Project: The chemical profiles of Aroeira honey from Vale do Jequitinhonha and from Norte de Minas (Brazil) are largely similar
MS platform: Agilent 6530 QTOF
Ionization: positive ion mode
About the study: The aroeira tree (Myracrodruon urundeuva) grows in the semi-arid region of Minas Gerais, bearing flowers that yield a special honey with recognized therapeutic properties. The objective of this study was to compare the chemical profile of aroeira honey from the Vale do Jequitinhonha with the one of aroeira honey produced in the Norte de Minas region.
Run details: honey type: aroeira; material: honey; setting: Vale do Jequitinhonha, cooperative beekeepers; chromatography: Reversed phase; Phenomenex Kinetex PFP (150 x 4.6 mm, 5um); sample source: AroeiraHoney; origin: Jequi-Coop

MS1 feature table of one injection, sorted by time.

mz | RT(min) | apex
137.097 | 9.68 | 1.9e3
353.114 | 9.68 | 1.1e3
265.025 | 9.69 | 1.3e3
155.107 | 9.69 | 1.3e3
317.156 | 9.70 | 1.9e3
217.104 | 9.70 | 1.2e3
126.949 | 9.70 | 1.2e3
367.128 | 9.70 | 1.9e3
365.117 | 9.70 | 1.7e3
315.104 | 9.70 | 1.1e3
167.066 | 9.70 | 1.1e3
142.064 | 9.71 | 1.3e3
333.152 | 9.72 | 2.3e3
115.054 | 9.72 | 1.4e3
132.044 | 9.72 | 1.1e3
123.044 | 9.73 | 1.2e3
160.076 | 9.73 | 1.1e3
547.200 | 9.74 | 3.5e3
149.058 | 9.74 | 1.8e3
315.145 | 9.74 | 1.8e3
271.087 | 9.74 | 1.5e3
305.136 | 9.75 | 3.0e3
345.151 | 9.75 | 1.9e3
265.022 | 9.75 | 1.5e3
261.126 | 9.75 | 1.3e3
153.089 | 9.75 | 1.1e3
211.131 | 9.76 | 1.5e3
134.940 | 9.76 | 1.2e3
151.111 | 9.76 | 1.0e3
513.157 | 9.76 | 4.0e3
253.102 | 9.76 | 3.2e3
265.143 | 9.76 | 2.9e3
407.182 | 9.76 | 1.6e3
331.129 | 9.77 | 3.8e3
109.066 | 9.77 | 1.5e3
315.151 | 9.77 | 1.4e3
137.964 | 9.77 | 1.4e3
129.100 | 9.77 | 1.2e3
122.968 | 9.77 | 1.1e3
253.104 | 9.78 | 2.2e3
235.094 | 9.78 | 1.7e3
135.080 | 9.78 | 1.5e3
167.033 | 9.78 | 1.4e3
346.151 | 9.78 | 1.4e3
124.039 | 9.78 | 1.3e3
335.100 | 9.78 | 1.2e3
289.127 | 9.78 | 1.1e3
144.104 | 9.78 | 1.1e3
153.092 | 9.78 | 1.1e3
432.280 | 9.79 | 2.1e3
284.111 | 9.80 | 3.7e3
225.103 | 9.80 | 2.8e3
293.103 | 9.80 | 2.5e3
415.254 | 9.80 | 2.2e3
167.069 | 9.80 | 2.1e3
247.028 | 9.80 | 1.3e3
328.154 | 9.80 | 1.3e3
217.105 | 9.80 | 1.2e3
368.079 | 9.80 | 1.1e3
145.049 | 9.80 | 1.1e3
302.137 | 9.81 | 4.2e3
215.124 | 9.81 | 1.5e3
349.138 | 9.81 | 1.4e3
382.144 | 9.81 | 1.3e3
309.160 | 9.81 | 1.1e3
445.797 | 9.81 | 1.9e3
183.092 | 9.81 | 1.4e3
114.091 | 9.81 | 1.2e3
104.107 | 9.81 | 1.0e3
229.097 | 9.82 | 4.0e3
324.130 | 9.82 | 2.0e3
469.167 | 9.82 | 1.5e3
237.105 | 9.82 | 1.3e3
360.169 | 9.82 | 1.1e3
213.103 | 9.83 | 2.7e3
158.154 | 9.83 | 1.2e3
161.060 | 9.83 | 1.2e3
549.218 | 9.83 | 1.1e3
336.108 | 9.84 | 1.5e3
493.194 | 9.84 | 1.4e3
221.116 | 9.84 | 1.4e3
105.034 | 9.84 | 1.1e3
111.092 | 9.85 | 1.0e3
457.197 | 9.86 | 3.9e3
357.150 | 9.86 | 2.3e3
434.170 | 9.86 | 1.4e3
307.149 | 9.86 | 1.1e3
207.032 | 9.86 | 1.0e3
128.070 | 9.86 | 2.6e3
100.956 | 9.86 | 2.0e3
109.028 | 9.86 | 1.5e3
241.129 | 9.86 | 1.3e3
239.085 | 9.86 | 1.1e3
513.158 | 9.87 | 3.4e3
227.119 | 9.87 | 2.8e3
451.215 | 9.87 | 1.8e3
285.163 | 9.87 | 1.6e3
297.243 | 9.87 | 1.2e3
361.114 | 9.88 | 1.8e3
158.095 | 9.89 | 1.8e3
